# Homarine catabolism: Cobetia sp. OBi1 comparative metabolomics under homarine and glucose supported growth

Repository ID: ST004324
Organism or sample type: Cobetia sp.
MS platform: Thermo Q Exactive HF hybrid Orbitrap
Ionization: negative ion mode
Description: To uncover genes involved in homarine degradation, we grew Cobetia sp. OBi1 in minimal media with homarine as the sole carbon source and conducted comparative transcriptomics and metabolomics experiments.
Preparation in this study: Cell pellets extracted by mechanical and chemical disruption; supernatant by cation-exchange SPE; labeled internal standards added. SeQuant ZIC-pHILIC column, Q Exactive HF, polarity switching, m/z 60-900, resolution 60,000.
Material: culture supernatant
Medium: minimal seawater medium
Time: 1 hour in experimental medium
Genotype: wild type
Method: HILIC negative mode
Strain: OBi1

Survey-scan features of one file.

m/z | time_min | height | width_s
187.062 | 13.29 | 1.3e5 | 20
152.046 | 13.29 | 1.3e5 | 9
191.093 | 13.29 | 1.1e5 | 17
146.055 | 13.29 | 8.4e4 | 10
174.067 | 13.29 | 8.3e4 | 10
112.039 | 13.29 | 7.8e4 | 13
191.057 | 13.29 | 7.8e4 | 7
76.990 | 13.29 | 7.2e4 | 45
131.035 | 13.31 | 4.3e5 | 20
105.045 | 13.31 | 4.1e5 | 19
406.903 | 13.31 | 1.9e5 | 91
61.027 | 13.31 | 9.8e4 | 45
63.961 | 13.31 | 8.2e4 | 28
211.278 | 13.32 | 1.4e5 | 29
285.964 | 13.32 | 7.2e4 | 18
225.089 | 13.34 | 8.9e4 | 10
204.497 | 13.36 | 3.1e5 | 16
100.490 | 13.36 | 2.5e5 | 5
71.013 | 13.36 | 1.1e5 | 12
174.954 | 13.36 | 7.8e4 | 19
135.035 | 13.36 | 6.6e4 | 15
168.981 | 13.37 | 9.1e4 | 13
336.899 | 13.37 | 6.9e4 | 8
96.959 | 13.42 | 3.2e5 | 43
222.008 | 13.42 | 1.1e5 | 11
259.074 | 13.42 | 9.0e4 | 27
148.051 | 13.44 | 5.1e5 | 5
82.029 | 13.44 | 4.9e5 | 5
105.045 | 13.44 | 4.7e5 | 5
82.040 | 13.44 | 4.7e5 | 18
121.051 | 13.44 | 4.6e5 | 16
118.040 | 13.44 | 4.6e5 | 13
163.062 | 13.44 | 4.4e5 | 5
122.035 | 13.44 | 4.2e5 | 5
123.055 | 13.44 | 3.7e5 | 17
66.009 | 13.44 | 3.4e5 | 9
133.051 | 13.44 | 3.2e5 | 5
150.066 | 13.44 | 3.2e5 | 16
107.024 | 13.44 | 2.9e5 | 4
95.024 | 13.44 | 2.9e5 | 7
110.035 | 13.44 | 2.8e5 | 15
111.055 | 13.44 | 2.6e5 | 5
162.067 | 13.44 | 2.5e5 | 5
65.997 | 13.44 | 2.4e5 | 6
147.067 | 13.44 | 2.3e5 | 4
99.019 | 13.44 | 2.2e5 | 5
108.019 | 13.44 | 2.2e5 | 4
138.066 | 13.44 | 2.2e5 | 7
121.040 | 13.44 | 2.1e5 | 4
93.008 | 13.44 | 1.7e5 | 13
146.071 | 13.44 | 1.7e5 | 4
116.024 | 13.44 | 1.5e5 | 8
146.035 | 13.44 | 1.5e5 | 22
111.019 | 13.44 | 1.4e5 | 5
152.046 | 13.44 | 1.4e5 | 4
76.987 | 13.44 | 1.1e5 | 11
191.093 | 13.44 | 1.1e5 | 7
138.030 | 13.44 | 1.1e5 | 4
140.046 | 13.44 | 1.0e5 | 18
193.073 | 13.44 | 7.4e4 | 11
61.001 | 13.45 | 3.2e5 | 42
161.046 | 13.45 | 1.5e5 | 7
164.046 | 13.45 | 1.5e5 | 7
84.019 | 13.45 | 1.2e5 | 16
133.040 | 13.45 | 1.1e5 | 29
156.056 | 13.45 | 1.0e5 | 8
183.067 | 13.45 | 9.7e4 | 37
108.056 | 13.45 | 9.7e4 | 16
127.050 | 13.45 | 8.5e4 | 30
199.062 | 13.45 | 8.5e4 | 7
176.082 | 13.45 | 7.7e4 | 12
203.093 | 13.45 | 6.7e4 | 14
144.975 | 13.47 | 7.5e4 | 9
328.925 | 13.48 | 1.9e5 | 13
314.886 | 13.48 | 1.0e5 | 16
148.961 | 13.48 | 8.1e4 | 19
77.968 | 13.48 | 7.0e4 | 26
96.969 | 13.50 | 1.1e5 | 71
235.953 | 13.50 | 8.9e4 | 18
142.040 | 13.50 | 7.5e4 | 11
180.958 | 13.51 | 1.1e5 | 18
185.010 | 13.51 | 6.9e4 | 11
250.948 | 13.53 | 1.5e5 | 63
222.915 | 13.53 | 9.7e4 | 13
156.943 | 13.55 | 1.4e5 | 29
159.011 | 13.56 | 9.1e4 | 11
184.937 | 13.56 | 7.2e4 | 21
122.967 | 13.56 | 6.6e4 | 19
411.057 | 13.58 | 8.9e4 | 7
123.019 | 13.58 | 8.8e4 | 7
188.057 | 13.58 | 7.7e4 | 6
110.024 | 13.58 | 6.9e4 | 24
205.073 | 13.58 | 6.0e4 | 10
90.009 | 13.60 | 2.5e5 | 5
107.024 | 13.60 | 2.5e5 | 7
172.062 | 13.60 | 2.0e5 | 8
98.035 | 13.60 | 9.6e4 | 11
174.067 | 13.60 | 9.1e4 | 13
120.019 | 13.61 | 6.6e4 | 14
120.971 | 13.63 | 1.4e5 | 48
182.009 | 13.64 | 9.6e4 | 13
194.906 | 13.66 | 2.4e5 | 15
272.884 | 13.66 | 8.9e4 | 12
135.035 | 13.66 | 7.3e4 | 16
71.013 | 13.67 | 7.7e4 | 18
227.202 | 13.67 | 6.1e4 | 17
222.008 | 13.69 | 1.3e5 | 8
176.932 | 13.69 | 9.1e4 | 18
312.895 | 13.71 | 7.1e4 | 20
239.088 | 13.71 | 6.1e4 | 25
65.997 | 13.77 | 2.2e5 | 11
133.059 | 13.77 | 1.0e5 | 26
61.036 | 13.79 | 1.1e5 | 37
128.034 | 13.79 | 7.3e4 | 32
159.011 | 13.79 | 6.9e4 | 8
61.115 | 13.80 | 3.0e5 | 13
288.950 | 13.80 | 2.3e5 | 8
210.972 | 13.82 | 3.3e5 | 10
69.008 | 13.82 | 1.3e5 | 21
76.987 | 13.82 | 9.8e4 | 8
210.992 | 13.83 | 1.6e5 | 13
208.937 | 13.83 | 6.5e4 | 10
186.078 | 13.85 | 4.8e5 | 5
133.051 | 13.85 | 4.6e5 | 5
107.024 | 13.85 | 4.1e5 | 9
175.062 | 13.85 | 4.0e5 | 5
184.991 | 13.85 | 3.6e5 | 11
162.067 | 13.85 | 3.5e5 | 5
189.078 | 13.85 | 3.4e5 | 12
138.066 | 13.85 | 3.2e5 | 10
147.067 | 13.85 | 3.1e5 | 5
177.078 | 13.85 | 3.1e5 | 10
90.009 | 13.85 | 3.0e5 | 8
198.078 | 13.85 | 2.9e5 | 4
202.073 | 13.85 | 2.8e5 | 6
149.046 | 13.85 | 2.6e5 | 4
116.024 | 13.85 | 2.4e5 | 9
161.046 | 13.85 | 2.4e5 | 9
173.083 | 13.85 | 2.4e5 | 6
187.062 | 13.85 | 2.2e5 | 13
144.056 | 13.85 | 2.0e5 | 10
216.089 | 13.85 | 1.8e5 | 12
173.046 | 13.85 | 1.8e5 | 14
210.078 | 13.85 | 1.6e5 | 9
134.071 | 13.85 | 1.6e5 | 12
200.094 | 13.85 | 1.6e5 | 8
119.024 | 13.85 | 1.5e5 | 17
203.093 | 13.85 | 1.4e5 | 8
135.030 | 13.85 | 1.3e5 | 8
96.008 | 13.85 | 1.3e5 | 10
160.062 | 13.85 | 1.1e5 | 7
119.060 | 13.85 | 1.0e5 | 27
138.030 | 13.85 | 1.0e5 | 12
185.999 | 13.85 | 8.6e4 | 10
98.035 | 13.85 | 7.6e4 | 7
206.163 | 13.85 | 7.6e4 | 29
116.034 | 13.85 | 6.8e4 | 6
114.994 | 13.88 | 3.4e5 | 13
209.976 | 13.88 | 8.6e4 | 9
226.002 | 13.90 | 1.1e5 | 11
158.934 | 13.91 | 1.3e5 | 22
212.876 | 13.93 | 1.4e5 | 33
270.926 | 13.94 | 2.2e5 | 7
328.965 | 13.94 | 9.2e4 | 9
214.080 | 13.96 | 4.6e5 | 41
336.858 | 13.96 | 9.8e4 | 7
92.049 | 13.99 | 3.4e5 | 313
218.905 | 13.99 | 1.2e5 | 12
61.001 | 14.01 | 3.7e5 | 28
254.894 | 14.01 | 1.3e5 | 8
79.956 | 14.02 | 3.4e5 | 20
314.865 | 14.02 | 1.7e5 | 11
176.916 | 14.02 | 1.6e5 | 10
330.842 | 14.02 | 1.3e5 | 9
218.886 | 14.02 | 1.2e5 | 13
156.939 | 14.04 | 3.1e5 | 11
136.939 | 14.04 | 3.0e5 | 18
259.840 | 14.04 | 2.4e5 | 11
227.126 | 14.04 | 1.3e5 | 24
230.013 | 14.04 | 1.1e5 | 11
131.035 | 14.05 | 5.0e5 | 8
152.917 | 14.05 | 2.6e5 | 22
196.885 | 14.05 | 2.0e5 | 10
154.965 | 14.05 | 1.2e5 | 14
172.007 | 14.05 | 1.2e5 | 22
174.937 | 14.07 | 5.1e5 | 14
195.927 | 14.07 | 2.9e5 | 12
409.002 | 14.07 | 2.4e5 | 16
314.877 | 14.07 | 1.2e5 | 15
102.055 | 14.07 | 1.1e5 | 100
232.874 | 14.07 | 9.3e4 | 22
61.027 | 14.08 | 1.2e5 | 46
96.984 | 14.08 | 1.1e5 | 9
234.917 | 14.08 | 8.0e4 | 8
216.897 | 14.12 | 1.3e5 | 19
528.951 | 14.12 | 1.1e5 | 15
181.014 | 14.12 | 8.0e4 | 9
218.944 | 14.13 | 7.9e4 | 13
185.010 | 14.13 | 7.0e4 | 8
88.003 | 14.15 | 2.1e5 | 113
336.859 | 14.15 | 1.1e5 | 7
252.915 | 14.16 | 2.6e5 | 6
270.926 | 14.16 | 2.5e5 | 5
61.017 | 14.16 | 1.1e5 | 8
312.894 | 14.19 | 8.5e4 | 11
158.934 | 14.21 | 9.9e4 | 7
212.018 | 14.21 | 9.1e4 | 8
117.928 | 14.21 | 8.8e4 | 41
195.906 | 14.21 | 7.7e4 | 9
82.960 | 14.21 | 6.9e4 | 8
194.906 | 14.23 | 4.1e5 | 16
176.932 | 14.23 | 7.6e4 | 12
131.035 | 14.24 | 3.5e5 | 11
146.035 | 14.24 | 1.3e5 | 6
61.001 | 14.26 | 2.3e5 | 6
133.059 | 14.26 | 9.2e4 | 22
146.024 | 14.26 | 7.5e4 | 62
144.975 | 14.26 | 6.9e4 | 5
272.884 | 14.29 | 9.8e4 | 12
254.920 | 14.29 | 6.3e4 | 5
235.953 | 14.30 | 7.3e4 | 9
111.936 | 14.32 | 7.3e4 | 20
107.037 | 14.32 | 6.3e4 | 9
214.081 | 14.34 | 4.4e5 | 11
243.992 | 14.34 | 1.1e5 | 9
140.046 | 14.34 | 9.3e4 | 30
84.019 | 14.34 | 8.5e4 | 37
185.010 | 14.34 | 7.4e4 | 38
123.055 | 14.38 | 4.5e5 | 24
172.957 | 14.38 | 4.2e5 | 40
95.024 | 14.38 | 4.0e5 | 27
107.024 | 14.38 | 3.9e5 | 13
110.035 | 14.38 | 3.9e5 | 13
175.062 | 14.38 | 3.8e5 | 10
66.009 | 14.38 | 3.8e5 | 17
133.051 | 14.38 | 3.8e5 | 17
97.040 | 14.38 | 3.3e5 | 23
162.067 | 14.38 | 3.0e5 | 20
108.019 | 14.38 | 2.9e5 | 7
99.019 | 14.38 | 2.9e5 | 14
121.040 | 14.38 | 2.9e5 | 9
161.046 | 14.38 | 1.9e5 | 10
161.082 | 14.38 | 1.5e5 | 17
164.046 | 14.38 | 1.5e5 | 28
133.040 | 14.38 | 1.4e5 | 20
135.055 | 14.38 | 1.4e5 | 17
228.089 | 14.38 | 1.3e5 | 13
76.987 | 14.38 | 1.3e5 | 10
166.062 | 14.38 | 1.2e5 | 15
119.061 | 14.38 | 1.2e5 | 7
139.050 | 14.38 | 1.1e5 | 38
123.019 | 14.38 | 1.1e5 | 11
193.073 | 14.38 | 9.8e4 | 9
127.050 | 14.38 | 9.7e4 | 27
104.024 | 14.38 | 9.7e4 | 17
120.019 | 14.38 | 9.5e4 | 8
164.082 | 14.38 | 9.3e4 | 23
201.078 | 14.38 | 8.8e4 | 12
110.024 | 14.38 | 8.8e4 | 21
191.057 | 14.38 | 8.5e4 | 19
178.062 | 14.38 | 8.3e4 | 11
160.062 | 14.38 | 8.1e4 | 9
135.067 | 14.38 | 7.3e4 | 14
154.061 | 14.38 | 6.5e4 | 24
157.011 | 14.40 | 1.5e5 | 11
115.003 | 14.40 | 8.6e4 | 25
135.030 | 14.40 | 7.7e4 | 20
98.035 | 14.40 | 7.2e4 | 19
116.024 | 14.41 | 1.7e5 | 9
184.062 | 14.41 | 1.2e5 | 9
138.030 | 14.41 | 1.1e5 | 12
165.078 | 14.41 | 9.4e4 | 22
200.057 | 14.41 | 6.9e4 | 9
122.967 | 14.41 | 6.4e4 | 19
143.071 | 14.41 | 6.2e4 | 11
93.008 | 14.43 | 1.7e5 | 23
128.034 | 14.43 | 8.8e4 | 23
156.056 | 14.43 | 8.5e4 | 12
183.067 | 14.43 | 7.3e4 | 21
230.105 | 14.43 | 6.2e4 | 7
173.046 | 14.45 | 1.3e5 | 15
258.922 | 14.45 | 1.1e5 | 36
235.122 | 14.45 | 6.4e4 | 25
82.029 | 14.46 | 4.6e5 | 14
130.040 | 14.46 | 4.0e5 | 16
171.067 | 14.46 | 4.0e5 | 17
159.067 | 14.46 | 3.6e5 | 11
118.040 | 14.46 | 3.6e5 | 26
157.051 | 14.46 | 3.5e5 | 16
186.078 | 14.46 | 3.3e5 | 13
147.067 | 14.46 | 2.8e5 | 13
177.078 | 14.46 | 2.2e5 | 15
96.056 | 14.46 | 1.5e5 | 24
154.947 | 14.46 | 1.4e5 | 31
119.024 | 14.46 | 1.4e5 | 25
185.083 | 14.46 | 1.1e5 | 25
150.030 | 14.46 | 8.9e4 | 23
165.041 | 14.46 | 7.2e4 | 19
155.036 | 14.46 | 6.8e4 | 11
117.045 | 14.46 | 6.1e4 | 7
406.903 | 14.48 | 1.6e5 | 33
227.129 | 14.48 | 8.4e4 | 15
159.011 | 14.49 | 8.8e4 | 61
298.914 | 14.53 | 6.1e4 | 13
225.089 | 14.56 | 9.2e4 | 32
61.017 | 14.57 | 9.7e4 | 9
212.132 | 14.57 | 8.2e4 | 13
197.009 | 14.61 | 7.2e4 | 11
293.176 | 14.61 | 6.8e4 | 12
198.023 | 14.62 | 6.9e4 | 13
75.993 | 14.64 | 8.2e4 | 43
195.992 | 14.69 | 1.5e5 | 11
175.024 | 14.70 | 9.1e4 | 7
300.980 | 14.80 | 1.1e5 | 8
122.035 | 14.83 | 4.3e5 | 8
202.073 | 14.83 | 1.9e5 | 14
172.062 | 14.83 | 1.7e5 | 17
150.030 | 14.83 | 1.1e5 | 16
174.067 | 14.83 | 1.0e5 | 18
160.062 | 14.83 | 7.1e4 | 8
235.122 | 14.83 | 6.4e4 | 9
227.130 | 14.84 | 1.3e5 | 16
66.009 | 14.86 | 4.5e5 | 5
141.000 | 14.86 | 3.2e5 | 195
108.019 | 14.86 | 2.2e5 | 17
210.079 | 14.86 | 1.7e5 | 10
157.011 | 14.86 | 1.6e5 | 30
325.185 | 14.86 | 1.4e5 | 14
108.056 | 14.86 | 1.3e5 | 17
311.169 | 14.86 | 1.3e5 | 38
164.046 | 14.86 | 1.2e5 | 10
184.063 | 14.86 | 1.2e5 | 14
133.059 | 14.86 | 1.2e5 | 13
203.093 | 14.86 | 1.1e5 | 9
93.019 | 14.86 | 1.1e5 | 13
108.039 | 14.86 | 1.1e5 | 14
156.056 | 14.86 | 1.0e5 | 12
120.019 | 14.86 | 9.5e4 | 13
61.017 | 14.86 | 9.2e4 | 8
161.083 | 14.86 | 9.2e4 | 14
72.992 | 14.86 | 8.8e4 | 15
283.630 | 14.86 | 8.6e4 | 453
94.004 | 14.86 | 8.3e4 | 6
112.985 | 14.86 | 8.2e4 | 23
199.073 | 14.86 | 7.1e4 | 10
178.062 | 14.86 | 6.5e4 | 8
101.035 | 14.86 | 6.5e4 | 17
68.024 | 14.88 | 7.1e4 | 6
237.124 | 14.89 | 1.0e5 | 61
110.024 | 14.89 | 8.3e4 | 29
135.035 | 14.91 | 8.1e4 | 13
61.115 | 14.92 | 2.9e5 | 5
201.078 | 14.92 | 1.1e5 | 13
228.089 | 14.92 | 1.0e5 | 15
196.062 | 14.92 | 9.7e4 | 13
183.067 | 14.92 | 9.6e4 | 14
63.961 | 14.92 | 8.2e4 | 12
122.967 | 14.92 | 6.4e4 | 12
61.017 | 14.94 | 1.4e5 | 4
76.990 | 14.94 | 1.1e5 | 57
76.987 | 14.94 | 9.2e4 | 16
212.019 | 14.95 | 1.2e5 | 8
138.940 | 14.95 | 7.3e4 | 19
214.080 | 14.97 | 5.2e5 | 136
185.083 | 14.97 | 1.3e5 | 14
206.163 | 14.98 | 8.5e4 | 120
76.003 | 14.98 | 7.3e4 | 6
144.975 | 15.00 | 7.4e4 | 56
93.019 | 15.02 | 9.2e4 | 11
61.001 | 15.03 | 3.7e5 | 52
61.009 | 15.03 | 1.7e5 | 26
61.017 | 15.03 | 1.2e5 | 15
61.027 | 15.03 | 1.2e5 | 41
162.959 | 15.03 | 9.6e4 | 55
61.036 | 15.05 | 8.4e4 | 10
115.003 | 15.06 | 1.1e5 | 9
61.027 | 15.06 | 8.6e4 | 14
118.941 | 15.06 | 8.4e4 | 24
174.078 | 15.06 | 6.8e4 | 4
112.998 | 15.08 | 1.5e5 | 47
82.960 | 15.08 | 9.4e4 | 36
314.887 | 15.10 | 8.2e4 | 9
222.915 | 15.10 | 6.9e4 | 9
117.018 | 15.11 | 1.6e5 | 16
259.074 | 15.11 | 7.6e4 | 56
185.010 | 15.11 | 7.3e4 | 18
215.082 | 15.14 | 7.1e4 | 11
194.952 | 15.14 | 6.9e4 | 48
135.035 | 15.16 | 6.6e4 | 13
202.073 | 15.17 | 1.5e5 | 8
158.072 | 15.17 | 7.7e4 | 5
115.014 | 15.17 | 7.4e4 | 10
132.983 | 15.17 | 7.0e4 | 8
235.122 | 15.17 | 6.5e4 | 15
124.033 | 15.17 | 6.4e4 | 10
66.009 | 15.19 | 5.1e5 | 5
130.040 | 15.19 | 5.0e5 | 7
123.055 | 15.19 | 4.8e5 | 7
171.067 | 15.19 | 4.6e5 | 10
81.045 | 15.19 | 4.5e5 | 7
